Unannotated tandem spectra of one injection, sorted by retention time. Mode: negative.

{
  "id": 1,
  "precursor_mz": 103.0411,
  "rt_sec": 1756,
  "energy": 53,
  "ions": [[63.715, 1000], [71.329, 929], [61.532, 915], [83.501, 874], [73.030, 860], [54.783, 818], [62.557, 743]]
}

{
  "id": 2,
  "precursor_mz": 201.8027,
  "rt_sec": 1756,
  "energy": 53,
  "ions": [[142.900, 1000], [164.838, 999], [108.032, 818], [73.091, 774], [101.140, 747], [57.891, 686]]
}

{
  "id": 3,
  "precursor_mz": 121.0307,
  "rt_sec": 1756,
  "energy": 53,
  "ions": [[121.031, 1000], [60.479, 459], [92.397, 393], [83.492, 388]]
}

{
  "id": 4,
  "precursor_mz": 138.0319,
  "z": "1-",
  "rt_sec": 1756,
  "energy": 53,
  "ions": [[97.072, 1000], [116.521, 971], [68.750, 833], [52.872, 812], [58.424, 809], [66.407, 806], [56.727, 683]]
}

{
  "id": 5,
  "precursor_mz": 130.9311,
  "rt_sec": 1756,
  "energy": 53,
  "ions": [[91.975, 1000], [96.121, 712], [119.882, 667], [56.734, 574]]
}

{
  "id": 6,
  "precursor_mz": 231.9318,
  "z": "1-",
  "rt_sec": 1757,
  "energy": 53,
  "ions": [[91.975, 1000], [61.988, 769], [208.965, 755], [86.556, 733], [69.772, 569], [83.204, 569]]
}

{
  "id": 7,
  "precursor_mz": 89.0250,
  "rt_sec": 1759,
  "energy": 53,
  "ions": [[89.025, 1000], [71.014, 32], [87.009, 26]]
}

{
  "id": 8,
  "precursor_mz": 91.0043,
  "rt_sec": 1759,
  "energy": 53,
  "ions": [[75.933, 1000], [70.846, 986], [73.245, 838], [52.893, 832]]
}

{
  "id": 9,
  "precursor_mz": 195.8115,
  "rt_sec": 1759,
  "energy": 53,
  "ions": [[160.843, 1000], [195.812, 213], [84.519, 66], [152.600, 66], [151.084, 60], [66.653, 59], [141.631, 57], [66.235, 55], [68.112, 55], [52.440, 52]]
}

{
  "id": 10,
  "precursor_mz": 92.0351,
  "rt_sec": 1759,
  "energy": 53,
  "ions": [[92.035, 1000], [74.120, 232], [70.869, 211], [90.095, 204], [73.952, 197]]
}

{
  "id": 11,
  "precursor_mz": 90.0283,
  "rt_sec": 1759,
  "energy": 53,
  "ions": [[90.029, 1000], [61.192, 169], [54.107, 158], [66.694, 150], [68.193, 141], [64.649, 138]]
}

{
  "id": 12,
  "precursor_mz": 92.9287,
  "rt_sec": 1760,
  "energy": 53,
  "ions": [[65.014, 1000], [65.427, 726], [84.596, 689], [68.824, 658], [88.173, 652], [51.860, 651], [75.494, 647], [62.077, 616], [63.888, 615], [67.340, 592]]
}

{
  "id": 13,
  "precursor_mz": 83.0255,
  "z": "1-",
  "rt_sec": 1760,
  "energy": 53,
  "ions": [[83.026, 1000], [52.120, 363], [55.924, 287]]
}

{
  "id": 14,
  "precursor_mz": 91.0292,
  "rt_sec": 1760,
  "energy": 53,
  "ions": [[77.824, 1000], [56.733, 783], [50.200, 734]]
}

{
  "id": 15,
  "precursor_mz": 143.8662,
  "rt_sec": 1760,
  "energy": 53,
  "ions": [[85.269, 1000], [60.432, 944]]
}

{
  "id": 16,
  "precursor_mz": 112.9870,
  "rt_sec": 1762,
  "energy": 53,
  "ions": [[68.996, 1000], [108.762, 91], [52.096, 79], [58.842, 73]]
}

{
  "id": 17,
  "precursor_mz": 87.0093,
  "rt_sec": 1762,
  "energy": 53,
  "ions": [[59.877, 1000], [75.125, 962], [75.916, 914], [74.318, 874]]
}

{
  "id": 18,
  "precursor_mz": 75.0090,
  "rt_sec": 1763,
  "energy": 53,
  "ions": [[75.009, 1000]]
}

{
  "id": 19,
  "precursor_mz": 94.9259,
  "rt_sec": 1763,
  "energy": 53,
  "ions": [[64.354, 1000], [74.534, 939], [51.837, 804]]
}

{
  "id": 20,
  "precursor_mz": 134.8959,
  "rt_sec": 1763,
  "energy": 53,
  "ions": [[134.896, 1000], [124.042, 505], [99.927, 484], [109.054, 390]]
}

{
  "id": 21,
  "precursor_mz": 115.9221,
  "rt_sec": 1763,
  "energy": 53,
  "ions": [[104.576, 1000], [108.604, 908], [55.655, 882], [98.008, 857], [90.627, 817], [58.269, 804], [80.358, 788], [50.440, 702]]
}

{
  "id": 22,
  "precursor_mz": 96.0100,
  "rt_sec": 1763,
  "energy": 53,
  "ions": [[68.014, 1000], [88.851, 618], [58.547, 601], [51.896, 586], [57.073, 552], [63.282, 507]]
}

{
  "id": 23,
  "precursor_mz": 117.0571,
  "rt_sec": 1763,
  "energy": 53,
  "ions": [[99.927, 1000], [84.877, 164], [82.037, 163]]
}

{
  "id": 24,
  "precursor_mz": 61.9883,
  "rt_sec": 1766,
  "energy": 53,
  "ions": [[61.988, 1000]]
}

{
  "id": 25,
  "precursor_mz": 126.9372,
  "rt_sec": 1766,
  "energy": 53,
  "ions": [[82.946, 1000], [73.518, 464], [113.997, 438], [62.598, 425], [76.811, 416], [65.780, 412], [57.720, 359], [52.513, 349]]
}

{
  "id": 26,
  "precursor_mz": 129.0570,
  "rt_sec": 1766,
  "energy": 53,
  "ions": [[84.944, 1000], [110.698, 588], [92.058, 474]]
}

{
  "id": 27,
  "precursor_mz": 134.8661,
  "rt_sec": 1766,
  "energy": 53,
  "ions": [[134.867, 1000], [99.927, 468], [88.891, 268]]
}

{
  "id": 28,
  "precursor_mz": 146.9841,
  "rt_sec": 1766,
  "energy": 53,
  "ions": [[61.988, 1000]]
}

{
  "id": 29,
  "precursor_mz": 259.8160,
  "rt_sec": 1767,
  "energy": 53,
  "ions": [[88.281, 1000], [140.035, 971], [135.119, 955], [196.099, 917], [107.173, 849], [82.603, 793], [56.155, 712]]
}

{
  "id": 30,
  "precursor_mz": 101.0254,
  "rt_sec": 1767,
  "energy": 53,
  "ions": [[81.422, 1000], [70.550, 920], [91.977, 891], [65.251, 817]]
}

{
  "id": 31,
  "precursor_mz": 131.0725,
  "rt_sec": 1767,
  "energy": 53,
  "ions": [[121.104, 1000], [73.978, 949], [61.893, 944], [76.015, 928]]
}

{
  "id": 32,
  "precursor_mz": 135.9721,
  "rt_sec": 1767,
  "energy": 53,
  "ions": [[67.789, 1000], [64.370, 968], [56.332, 918], [50.278, 891]]
}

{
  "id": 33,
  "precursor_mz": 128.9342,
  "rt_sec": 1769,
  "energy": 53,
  "ions": [[86.010, 1000], [110.473, 959]]
}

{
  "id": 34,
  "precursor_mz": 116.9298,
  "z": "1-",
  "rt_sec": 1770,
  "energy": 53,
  "ions": [[95.881, 1000], [87.723, 956], [81.246, 955], [61.822, 863], [59.867, 752]]
}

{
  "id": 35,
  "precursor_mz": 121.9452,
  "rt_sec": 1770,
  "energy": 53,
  "ions": [[61.988, 1000], [93.338, 132], [67.752, 123], [79.781, 120], [73.061, 115]]
}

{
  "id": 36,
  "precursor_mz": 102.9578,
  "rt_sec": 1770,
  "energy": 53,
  "ions": [[68.609, 1000], [55.176, 773], [61.569, 694], [57.987, 668]]
}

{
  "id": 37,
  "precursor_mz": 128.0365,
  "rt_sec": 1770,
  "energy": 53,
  "ions": [[112.867, 1000], [91.401, 949], [62.585, 902], [69.824, 844]]
}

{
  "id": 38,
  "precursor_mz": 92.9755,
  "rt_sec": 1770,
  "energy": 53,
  "ions": [[65.014, 1000], [64.097, 560]]
}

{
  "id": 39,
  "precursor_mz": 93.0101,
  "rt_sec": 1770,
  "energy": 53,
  "ions": [[93.010, 1000], [65.014, 534], [65.998, 521]]
}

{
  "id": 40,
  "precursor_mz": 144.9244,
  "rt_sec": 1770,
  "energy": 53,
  "ions": [[119.449, 1000], [118.680, 971], [107.733, 912], [99.801, 894]]
}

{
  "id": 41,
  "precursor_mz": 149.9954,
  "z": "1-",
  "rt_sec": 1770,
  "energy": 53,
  "ions": [[111.041, 1000], [136.992, 933], [141.377, 924], [85.790, 875], [66.461, 844], [64.537, 834], [51.130, 829], [52.429, 744], [50.609, 692]]
}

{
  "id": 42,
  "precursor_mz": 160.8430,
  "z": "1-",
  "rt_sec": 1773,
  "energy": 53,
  "ions": [[160.843, 1000], [81.299, 288], [58.225, 255], [56.837, 248], [67.886, 243], [62.914, 238]]
}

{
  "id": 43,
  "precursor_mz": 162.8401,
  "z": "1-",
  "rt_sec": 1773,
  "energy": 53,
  "ions": [[162.840, 1000], [89.057, 151], [63.992, 147], [52.050, 136]]
}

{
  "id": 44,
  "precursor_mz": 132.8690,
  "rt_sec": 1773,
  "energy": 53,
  "ions": [[132.869, 1000], [81.084, 492], [72.101, 455], [84.663, 436], [66.557, 421], [50.634, 406], [58.446, 396]]
}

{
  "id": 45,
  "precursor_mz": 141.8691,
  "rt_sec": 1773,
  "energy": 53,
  "ions": [[127.610, 1000], [56.371, 982], [104.584, 957], [88.541, 937], [85.339, 927], [89.776, 923], [97.508, 880], [97.904, 878], [55.725, 875], [51.364, 843]]
}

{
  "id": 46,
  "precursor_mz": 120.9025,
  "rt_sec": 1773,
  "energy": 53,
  "ions": [[78.269, 1000], [79.692, 968], [53.734, 960], [52.573, 945], [50.269, 942], [76.952, 913], [68.154, 902], [51.676, 771]]
}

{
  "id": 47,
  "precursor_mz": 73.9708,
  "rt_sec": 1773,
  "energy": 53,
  "ions": [[67.247, 1000], [52.588, 948], [62.537, 940], [58.318, 882], [61.811, 832]]
}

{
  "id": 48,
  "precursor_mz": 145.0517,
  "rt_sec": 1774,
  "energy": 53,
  "ions": [[91.975, 1000], [86.920, 867], [98.001, 808], [104.897, 744]]
}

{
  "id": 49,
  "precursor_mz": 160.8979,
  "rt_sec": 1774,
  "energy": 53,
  "ions": [[129.028, 1000], [91.976, 975], [66.771, 914], [51.099, 653]]
}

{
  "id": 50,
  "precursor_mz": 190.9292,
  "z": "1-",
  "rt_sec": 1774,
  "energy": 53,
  "ions": [[151.861, 1000], [63.724, 913], [158.799, 902], [54.225, 730]]
}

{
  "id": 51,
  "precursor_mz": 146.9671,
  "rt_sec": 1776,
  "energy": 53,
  "ions": [[61.988, 1000], [91.974, 52]]
}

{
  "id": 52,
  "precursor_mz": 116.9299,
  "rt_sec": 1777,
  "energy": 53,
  "ions": [[99.927, 1000], [116.930, 709], [77.956, 201], [96.071, 198], [91.972, 165]]
}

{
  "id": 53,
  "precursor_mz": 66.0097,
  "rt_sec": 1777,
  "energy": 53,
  "ions": [[66.010, 1000], [66.459, 58]]
}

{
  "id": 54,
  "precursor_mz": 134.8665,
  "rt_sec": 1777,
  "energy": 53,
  "ions": [[134.867, 1000], [80.543, 613], [71.579, 535], [83.537, 500], [51.405, 455]]
}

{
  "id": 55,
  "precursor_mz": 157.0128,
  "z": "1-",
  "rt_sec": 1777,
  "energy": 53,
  "ions": [[89.025, 1000], [108.783, 557], [121.349, 514], [138.561, 507], [131.072, 491], [116.894, 488], [74.704, 472]]
}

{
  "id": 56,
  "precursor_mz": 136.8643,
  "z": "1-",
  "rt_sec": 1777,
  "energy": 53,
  "ions": [[52.754, 1000], [122.101, 987], [70.716, 959], [81.293, 913]]
}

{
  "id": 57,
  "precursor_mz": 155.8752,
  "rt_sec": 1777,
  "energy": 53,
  "ions": [[57.975, 1000], [94.867, 771], [128.146, 692], [72.638, 649]]
}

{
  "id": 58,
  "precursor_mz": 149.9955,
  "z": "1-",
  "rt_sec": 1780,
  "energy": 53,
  "ions": [[149.996, 1000], [107.299, 725], [81.328, 699], [58.564, 625], [87.382, 606]]
}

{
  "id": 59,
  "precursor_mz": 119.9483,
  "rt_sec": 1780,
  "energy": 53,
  "ions": [[61.988, 1000], [69.633, 50], [67.981, 48]]
}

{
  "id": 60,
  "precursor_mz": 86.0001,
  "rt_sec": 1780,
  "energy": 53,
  "ions": [[86.000, 1000], [59.380, 212], [64.130, 200], [78.954, 195], [52.042, 183], [73.169, 165]]
}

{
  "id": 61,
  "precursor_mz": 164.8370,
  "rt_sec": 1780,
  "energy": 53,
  "ions": [[164.838, 1000], [52.950, 564], [162.991, 551], [56.000, 469]]
}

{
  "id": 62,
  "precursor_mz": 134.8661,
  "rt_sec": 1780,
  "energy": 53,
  "ions": [[134.867, 1000], [52.056, 382], [59.986, 381]]
}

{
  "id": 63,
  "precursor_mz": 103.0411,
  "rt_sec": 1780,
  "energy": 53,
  "ions": [[91.975, 1000], [80.483, 753], [103.040, 708], [53.021, 632], [51.672, 604], [50.083, 587]]
}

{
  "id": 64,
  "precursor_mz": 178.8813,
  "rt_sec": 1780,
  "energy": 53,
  "ions": [[57.975, 1000], [116.999, 725], [126.990, 614]]
}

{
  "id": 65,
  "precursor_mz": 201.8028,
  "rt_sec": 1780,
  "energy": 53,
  "ions": [[120.135, 1000], [141.527, 898], [87.358, 803], [172.173, 798], [80.349, 715], [155.103, 707], [61.443, 695], [160.345, 682], [87.637, 664], [55.102, 563]]
}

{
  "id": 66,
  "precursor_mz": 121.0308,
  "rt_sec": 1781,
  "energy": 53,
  "ions": [[121.031, 1000], [79.995, 563], [91.977, 496], [75.071, 453]]
}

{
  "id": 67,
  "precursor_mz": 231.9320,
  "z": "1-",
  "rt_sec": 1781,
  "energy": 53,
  "ions": [[61.988, 1000], [92.423, 912], [204.269, 884], [103.405, 809], [84.789, 783], [86.802, 749], [54.229, 664], [85.584, 656]]
}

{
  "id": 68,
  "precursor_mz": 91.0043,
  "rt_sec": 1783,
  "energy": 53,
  "ions": [[57.067, 1000], [70.997, 888], [58.958, 806]]
}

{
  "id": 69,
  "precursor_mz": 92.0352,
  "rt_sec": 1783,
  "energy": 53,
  "ions": [[92.035, 1000], [60.376, 157], [56.241, 127], [54.042, 116]]
}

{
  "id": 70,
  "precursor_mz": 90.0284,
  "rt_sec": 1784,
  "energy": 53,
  "ions": [[90.028, 1000], [78.922, 195], [66.268, 163], [51.459, 157]]
}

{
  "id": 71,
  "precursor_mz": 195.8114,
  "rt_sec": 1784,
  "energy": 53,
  "ions": [[160.843, 1000], [195.811, 292], [110.423, 149], [153.083, 142], [73.224, 142], [138.349, 137], [66.474, 131], [109.502, 129], [57.289, 123]]
}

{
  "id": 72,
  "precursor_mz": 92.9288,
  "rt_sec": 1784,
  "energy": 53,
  "ions": [[92.928, 1000], [65.014, 668], [58.446, 538], [85.657, 533], [57.644, 528], [51.480, 411]]
}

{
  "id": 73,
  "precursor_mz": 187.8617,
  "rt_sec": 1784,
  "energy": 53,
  "ions": [[159.880, 1000], [141.870, 940], [61.988, 900], [178.848, 406], [51.015, 361], [55.905, 301], [94.045, 299]]
}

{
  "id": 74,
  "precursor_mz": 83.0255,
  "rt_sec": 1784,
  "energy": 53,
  "ions": [[83.026, 1000], [71.011, 344], [63.946, 332], [51.920, 317]]
}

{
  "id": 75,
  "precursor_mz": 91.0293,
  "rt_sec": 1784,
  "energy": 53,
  "ions": [[91.030, 1000], [58.408, 762], [80.650, 733], [64.716, 638], [52.528, 621], [68.875, 616], [53.773, 582]]
}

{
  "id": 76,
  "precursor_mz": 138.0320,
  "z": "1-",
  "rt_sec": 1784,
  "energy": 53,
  "ions": [[70.833, 1000], [69.755, 920]]
}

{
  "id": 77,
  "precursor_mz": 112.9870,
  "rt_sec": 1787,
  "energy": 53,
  "ions": [[68.996, 1000], [78.872, 83]]
}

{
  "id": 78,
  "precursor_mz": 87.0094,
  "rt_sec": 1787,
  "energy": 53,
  "ions": [[76.103, 1000]]
}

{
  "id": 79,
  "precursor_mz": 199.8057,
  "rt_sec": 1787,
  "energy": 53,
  "ions": [[179.463, 1000], [107.415, 997], [176.422, 943], [62.725, 918], [107.752, 868], [148.411, 810]]
}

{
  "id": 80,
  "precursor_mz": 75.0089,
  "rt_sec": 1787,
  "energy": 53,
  "ions": [[75.009, 1000], [61.331, 431], [71.882, 376], [67.708, 358], [55.052, 350]]
}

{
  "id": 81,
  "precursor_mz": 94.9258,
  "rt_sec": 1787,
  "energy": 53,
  "ions": [[94.927, 1000], [74.827, 710], [74.823, 658], [67.344, 630], [58.121, 621], [57.839, 589], [62.195, 571], [54.318, 562]]
}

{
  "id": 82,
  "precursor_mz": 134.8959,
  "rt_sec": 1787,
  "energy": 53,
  "ions": [[134.896, 1000], [99.927, 739], [90.943, 630]]
}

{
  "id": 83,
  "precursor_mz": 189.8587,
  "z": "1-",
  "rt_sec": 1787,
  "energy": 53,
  "ions": [[61.988, 1000], [150.618, 395], [133.764, 358], [159.651, 347], [144.713, 344], [53.565, 334], [187.787, 330], [54.717, 314], [78.369, 314], [112.654, 304]]
}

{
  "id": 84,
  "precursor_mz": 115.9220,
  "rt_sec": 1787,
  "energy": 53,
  "ions": [[72.637, 1000], [52.865, 926]]
}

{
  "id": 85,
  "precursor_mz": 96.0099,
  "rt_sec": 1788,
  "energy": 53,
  "ions": [[68.014, 1000], [89.088, 394]]
}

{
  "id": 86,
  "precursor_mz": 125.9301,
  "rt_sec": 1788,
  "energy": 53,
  "ions": [[107.879, 1000], [118.147, 957], [58.975, 896], [58.169, 851], [55.236, 848], [81.418, 832], [108.181, 827], [61.578, 825]]
}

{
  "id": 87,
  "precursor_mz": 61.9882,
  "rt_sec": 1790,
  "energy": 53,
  "ions": [[61.988, 1000]]
}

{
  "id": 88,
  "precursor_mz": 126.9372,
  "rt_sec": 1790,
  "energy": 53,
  "ions": [[82.946, 1000], [79.944, 929], [101.179, 919], [69.164, 766], [55.634, 763], [53.789, 711]]
}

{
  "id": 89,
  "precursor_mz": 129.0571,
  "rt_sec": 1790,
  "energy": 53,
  "ions": [[84.944, 1000], [109.082, 409], [95.762, 383], [72.868, 338], [60.517, 326], [73.353, 325], [57.004, 322], [124.249, 309], [53.837, 273]]
}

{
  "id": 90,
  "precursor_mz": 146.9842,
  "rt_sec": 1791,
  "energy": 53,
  "ions": [[61.988, 1000]]
}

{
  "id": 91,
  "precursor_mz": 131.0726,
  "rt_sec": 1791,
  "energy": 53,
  "ions": [[91.974, 1000], [89.891, 735], [58.000, 714], [80.885, 683], [64.912, 669], [61.909, 644]]
}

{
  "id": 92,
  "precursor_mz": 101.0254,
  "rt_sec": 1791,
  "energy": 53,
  "ions": [[83.974, 1000], [58.894, 991], [75.896, 940], [57.943, 835]]
}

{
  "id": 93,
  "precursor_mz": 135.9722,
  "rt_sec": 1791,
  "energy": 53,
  "ions": [[108.618, 1000], [53.686, 836], [57.351, 690]]
}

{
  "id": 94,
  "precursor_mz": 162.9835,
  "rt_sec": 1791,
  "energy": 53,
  "ions": [[155.951, 1000], [112.183, 853], [116.555, 834], [149.678, 782], [128.531, 778], [109.892, 777], [56.691, 737], [117.177, 727]]
}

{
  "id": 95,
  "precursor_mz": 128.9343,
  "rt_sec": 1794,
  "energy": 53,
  "ions": [[78.446, 1000], [84.943, 973], [54.167, 925], [58.004, 922], [80.439, 922], [62.900, 920], [65.106, 882], [50.200, 853], [54.833, 726]]
}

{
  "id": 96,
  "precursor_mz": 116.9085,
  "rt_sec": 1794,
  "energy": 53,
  "ions": [[99.927, 1000], [84.974, 101], [61.993, 95]]
}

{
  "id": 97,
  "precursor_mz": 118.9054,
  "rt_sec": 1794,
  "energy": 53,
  "ions": [[115.157, 1000], [88.959, 967], [95.859, 938], [64.013, 887]]
}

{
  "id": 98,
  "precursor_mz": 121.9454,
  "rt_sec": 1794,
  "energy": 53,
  "ions": [[61.988, 1000], [96.913, 111], [54.625, 102], [64.670, 99], [112.167, 92]]
}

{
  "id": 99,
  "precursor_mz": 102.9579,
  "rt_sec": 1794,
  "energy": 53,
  "ions": [[54.400, 1000], [54.917, 995]]
}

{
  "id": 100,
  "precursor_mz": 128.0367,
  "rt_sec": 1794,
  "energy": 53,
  "ions": [[70.717, 1000], [126.363, 928], [106.510, 926], [92.945, 909], [62.181, 861], [53.608, 819], [66.773, 761]]
}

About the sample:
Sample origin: Rattus norvegicus
Acquired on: Thermo Q Exactive Orbitrap
Sample: time: 3 weeks treatment; treatment: fluoxetine; health: control (group housed); material: serum; dose: 15 mg/kg/day; group: Control
Study: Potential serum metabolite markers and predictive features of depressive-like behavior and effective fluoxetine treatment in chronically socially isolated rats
